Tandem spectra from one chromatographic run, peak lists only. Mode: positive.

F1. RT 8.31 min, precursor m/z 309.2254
59.0533 3
115.0544 17
195.0386 11
309.2275 100

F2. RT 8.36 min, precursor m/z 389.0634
116.9678 26
134.9781 4
195.0356 100
371.0527 18
389.0616 6

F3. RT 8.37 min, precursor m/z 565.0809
195.0359 23
268.9441 3
310.9978 5
329.0065 12
371.0535 100
565.0802 10

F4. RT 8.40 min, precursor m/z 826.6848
184.0732 41
654.6093 13
768.5814 3
778.6053 29
815.6951 100
816.7001 7

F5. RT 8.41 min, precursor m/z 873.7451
184.0732 17
815.6974 100
873.7468 13

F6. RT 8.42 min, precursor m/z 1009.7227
184.0735 12
815.6972 100
1009.7234 21

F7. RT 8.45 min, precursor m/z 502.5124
88.0785 2
89.0613 11
107.0713 46
135.0784 2
147.0815 2
195.0361 4
207.1380 4
217.0215 2
222.1645 11
233.1805 2
289.2763 19
303.2877 30
308.1239 2
308.1932 2
308.2254 4
353.2407 5
359.2115 8
369.3502 6
377.3299 8
405.3619 7
422.3398 3
422.3889 3
427.3329 6
427.8275 3
439.3245 18
441.9681 3
441.9968 5
442.0938 3
467.3436 10
467.3954 6
485.1953 3
485.3514 16
485.3714 4
485.4177 4
485.4884 28
502.5153 100

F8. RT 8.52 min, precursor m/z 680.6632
59.0634 13
264.2673 2
381.2983 1
495.2613 3
551.3221 3
575.5069 1
586.5970 1
604.5976 4
607.3856 4
622.6154 1
662.6384 1
663.4500 13
663.5324 1
678.4763 1
680.6634 100

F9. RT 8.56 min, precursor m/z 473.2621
59.0626 19
116.9661 2
134.9778 5
195.0353 30
199.0510 2
200.0626 7
237.0828 23
279.0900 11
308.9429 4
412.9526 6
473.2571 100

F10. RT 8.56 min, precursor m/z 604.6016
217.0131 5
236.2383 12
250.2463 2
252.2697 4
254.2443 3
264.2668 35
282.2805 5
411.0533 4
531.3436 4
574.6042 4
586.5497 1
586.5791 7
587.4283 3
604.5970 100

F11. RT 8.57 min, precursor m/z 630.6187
252.2697 6
264.2682 53
282.2776 5
600.5991 3
612.6085 13
630.6122 100

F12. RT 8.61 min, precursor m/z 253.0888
59.0633 46
116.9683 67
134.9788 5
195.0358 100
253.0883 13

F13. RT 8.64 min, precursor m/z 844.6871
116.9675 6
184.0723 100
195.0356 58
196.0392 12
668.6232 7
784.5767 4
786.5977 100
791.5735 9
792.6221 4
801.5754 4
809.6672 4
837.6835 23

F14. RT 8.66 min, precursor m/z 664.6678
59.0632 13
266.2853 2
278.2849 3
279.2872 6
280.2905 2
297.2914 1
495.2652 1
496.2748 2
552.3156 1
552.3395 2
584.4693 1
608.3965 4
628.6194 2
629.5336 4
629.5514 2
645.6428 1
646.6388 32
647.4412 2
647.5424 5
647.6542 1
647.6716 2
662.5209 1
664.6663 100

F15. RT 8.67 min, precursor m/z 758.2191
147.0642 1
184.0728 11
207.0314 1
221.0835 3
267.0005 1
281.0507 14
295.1039 1
299.0603 1
324.9853 1
326.9708 1
341.0178 7
355.0694 5
359.0308 1
415.0342 5
429.0857 8
475.0043 1
503.1043 12
756.1437 1
758.2167 100

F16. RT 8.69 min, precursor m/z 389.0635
116.9678 29
134.9779 4
195.0356 100
371.0522 19
389.0620 6

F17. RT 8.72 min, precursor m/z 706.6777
59.0634 9
184.0747 2
195.0323 1
249.2208 1
261.2377 1
333.2726 3
339.2876 2
361.3033 1
367.3423 4
385.3438 15
407.3058 1
407.3271 2
409.3120 1
409.3406 1
409.3506 1
411.3633 1
547.4692 5
573.4739 1
573.4988 1
601.5365 1
630.6076 2
630.6406 1
648.6362 1
661.6008 1
671.5472 1
671.5623 2
671.5933 1
689.4906 1
689.5591 2
689.6005 2
704.4500 1
706.6794 100

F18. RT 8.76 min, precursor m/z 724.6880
59.0626 10
233.2324 5
250.2635 3
264.2635 3
265.2724 3
282.2790 4
339.2408 4
361.2711 4
369.3478 60
370.3566 12
425.3312 3
427.0169 5
427.3886 3
451.3366 3
541.4851 2
577.5345 7
609.5776 5
618.6050 10
619.6089 15
619.6392 5
621.0253 3
621.0552 4
625.6183 12
658.6069 5
666.5391 3
683.3445 8
706.5280 3
706.6464 13
706.6705 9
707.3531 12
707.5014 17
707.5449 5
707.5767 7
707.6024 8
722.3508 4
724.6865 100

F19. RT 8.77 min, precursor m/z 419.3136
57.0719 16
59.0625 9
71.0879 28
85.1010 14
127.1441 16
149.0228 100
182.1874 7
195.0384 37
217.0186 10
251.0445 5
275.1545 13
275.1703 8
298.9383 8
299.0213 8
314.9879 54
358.9827 12
384.3308 25
399.2753 10
401.3281 3
402.2773 13
402.3468 23

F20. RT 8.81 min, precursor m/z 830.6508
116.9688 4
184.0729 100
185.0753 14
195.0352 86
647.4863 6
658.6102 4

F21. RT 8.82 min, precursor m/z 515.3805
59.0631 19
83.0903 1
116.9630 1
119.0881 1
120.0910 2
129.0592 2
195.0377 14
237.0839 19
237.1425 1
239.0033 3
320.9997 1
321.2330 5
321.2497 5
352.8801 2
394.9609 1
437.2192 2
454.9488 2
454.9662 13
454.9846 6
455.0151 7
455.0461 3
455.2328 3
498.4448 1
498.4647 2
515.3819 100

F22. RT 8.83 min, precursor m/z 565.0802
116.9690 3
195.0358 25
268.9507 3
310.9949 6
329.0070 17
371.0539 100
565.0817 10

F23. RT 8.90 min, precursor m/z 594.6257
59.0631 33
184.0746 2
195.0392 10
196.0376 4
217.0132 3
253.2157 5
254.2847 6
265.2179 5
272.2921 10
400.2495 6
400.3145 3
520.5656 16
520.5882 3
536.5435 9
541.5685 3
549.5046 2
559.5814 2
576.6071 4
577.5173 5
577.5585 23
577.5942 24
594.6238 100

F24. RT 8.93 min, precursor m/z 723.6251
59.0626 9
580.3602 7
608.5597 3
632.6284 5
682.3428 6
706.5030 100
723.6176 72

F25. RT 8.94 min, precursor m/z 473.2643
59.0651 31
116.9677 12
195.0353 77
195.0629 4
237.0829 79
279.0952 22
473.2619 100

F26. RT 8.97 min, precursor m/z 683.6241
59.0630 26
216.1853 4
233.2363 4
239.2318 4
286.2617 7
325.3081 5
367.3348 63
368.3342 44
383.3053 37
383.3317 5
384.3115 27
385.3456 63
386.3440 100
409.3274 31
409.3669 11
410.3181 14
410.3405 37
412.3463 13
466.3956 17
488.9405 6
524.4753 49
554.3267 6
578.5105 63
610.3873 16
620.6306 30
638.6368 43
647.6270 7
648.5926 29
648.6204 3
665.3873 10
665.6537 77
666.4471 17
666.4786 19

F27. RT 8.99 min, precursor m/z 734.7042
59.0628 18
125.0050 4
149.1311 7
184.0710 60
195.0349 4
261.2146 6
356.9762 23
435.3511 45
437.3606 100
439.3610 16
463.3732 64
463.3885 20
489.4065 17
517.4115 15
517.4312 81
519.4286 4
547.4560 4
547.4791 29
573.4709 22
573.4892 34
601.5227 37
609.2560 28
634.6351 24
635.6310 43
654.6060 15
658.6456 15
674.6167 5
699.3941 20
699.5945 15
717.5670 5

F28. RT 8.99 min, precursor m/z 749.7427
264.2664 23
282.2763 3
368.3948 4
614.6118 6
632.6287 100
650.6387 30
749.7427 20

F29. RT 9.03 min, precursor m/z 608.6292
239.1572 1
268.2991 24
286.3094 4
340.3538 9
413.2688 2
414.2660 1
573.4791 1
590.6205 26
591.3513 1
591.4992 2
591.5434 1
591.5693 1
591.6014 2
608.6324 100

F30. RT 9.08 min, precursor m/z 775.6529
59.0627 48
184.0746 100
195.0335 26
195.0434 11
221.0821 12
222.0954 41
282.0570 18
296.1129 9
370.1334 61
372.1217 15
445.1991 28
658.6145 13
658.6707 20
666.5913 27
678.4727 27
711.3629 14
711.3913 42
715.4615 32
715.4753 38
733.5004 28
766.9733 22

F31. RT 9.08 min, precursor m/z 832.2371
184.0746 3
221.0841 4
266.9945 3
281.0508 8
285.0132 1
295.1035 2
341.0182 3
355.0675 26
359.0305 2
400.9914 1
415.0281 1
415.0468 2
429.0832 4
503.1046 3
503.1284 1
577.1259 3
649.4946 1
773.5110 1
829.5877 1
832.2382 100

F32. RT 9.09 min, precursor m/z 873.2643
59.0628 5
59.0716 1
184.0728 12
185.0733 1
195.0346 2
815.6806 1
815.6987 4
856.7657 1
873.2617 100

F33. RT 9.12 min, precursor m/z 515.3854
59.0619 29
195.0359 20
217.0180 7
237.0764 22
237.0921 7
454.9582 3
454.9868 25
498.4500 18
498.4599 17
515.3851 100

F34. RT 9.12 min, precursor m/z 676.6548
195.0386 5
262.2508 13
264.2780 10
290.2829 6
369.3375 7
441.2917 4
591.4003 7
640.6236 12
647.4586 35
658.6455 85
659.5850 3
676.6452 100

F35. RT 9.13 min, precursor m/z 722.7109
59.0624 12
135.1156 1
161.1335 1
215.1813 1
219.2062 1
247.2421 1
259.2454 1
264.2637 1
278.2821 1
367.3339 1
369.3525 21
423.3442 2
425.3980 2
451.3455 1
477.3902 1
507.4396 1
575.4758 1
581.5218 1
603.5244 1
607.5472 1
607.5763 1
646.6608 4
664.6529 1
669.5795 1
671.5685 3
686.6412 1
704.5997 1
704.6381 1
704.6881 5
705.5005 5
722.7054 100

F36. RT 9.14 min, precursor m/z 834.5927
184.0733 8
195.0362 1
221.0858 1
281.0550 1
337.2684 1
355.0699 1
356.0691 2
357.0642 1
489.4004 1
515.3923 2
535.4244 2
535.4545 1
547.4572 1
549.4832 2
561.4476 2
563.4650 2
567.4548 2
569.4526 1
573.4778 1
573.4969 1
575.4826 2
577.5131 1
589.4656 2
589.4978 1
601.5272 1
603.5278 1
623.5054 1
629.5604 1
651.5292 3
651.5695 1
651.6025 1
775.5199 3
775.5520 1
776.5938 1
817.7138 2
834.5941 100

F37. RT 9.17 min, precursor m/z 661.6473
293.2121 3
346.3367 6
360.3496 12
626.6111 100
643.6509 5
644.6176 4
661.6418 7

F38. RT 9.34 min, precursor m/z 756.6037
100.1158 2
184.0715 3
337.2402 24
355.2536 7
636.5204 3
696.5842 36
697.5721 1
714.6021 3
714.6166 1
756.6032 100

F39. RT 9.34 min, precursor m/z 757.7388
83.0871 2
100.1122 32
184.0743 3
337.2418 7
338.2437 7
355.2504 3
356.2574 1
397.2798 2
641.6296 1
697.5855 26
715.5938 1
757.7412 100

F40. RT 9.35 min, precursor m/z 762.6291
184.0730 12
463.3762 30
465.3923 59
467.4047 5
491.4054 31
493.4247 3
517.4217 8
519.4395 11
545.4529 19
547.4664 8
573.4838 26
575.4971 6
601.5152 31
680.6158 100
702.5998 5
745.6328 8

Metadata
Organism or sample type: Homo sapiens
Study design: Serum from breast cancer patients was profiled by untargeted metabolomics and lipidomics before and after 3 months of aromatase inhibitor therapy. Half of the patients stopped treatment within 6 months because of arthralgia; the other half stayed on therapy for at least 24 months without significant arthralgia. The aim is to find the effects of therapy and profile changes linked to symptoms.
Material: serum
Time: baseline
Clinical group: stopped therapy within 6 months due to arthralgia
Method: positive mode
Treatment: before aromatase inhibitor therapy
Title: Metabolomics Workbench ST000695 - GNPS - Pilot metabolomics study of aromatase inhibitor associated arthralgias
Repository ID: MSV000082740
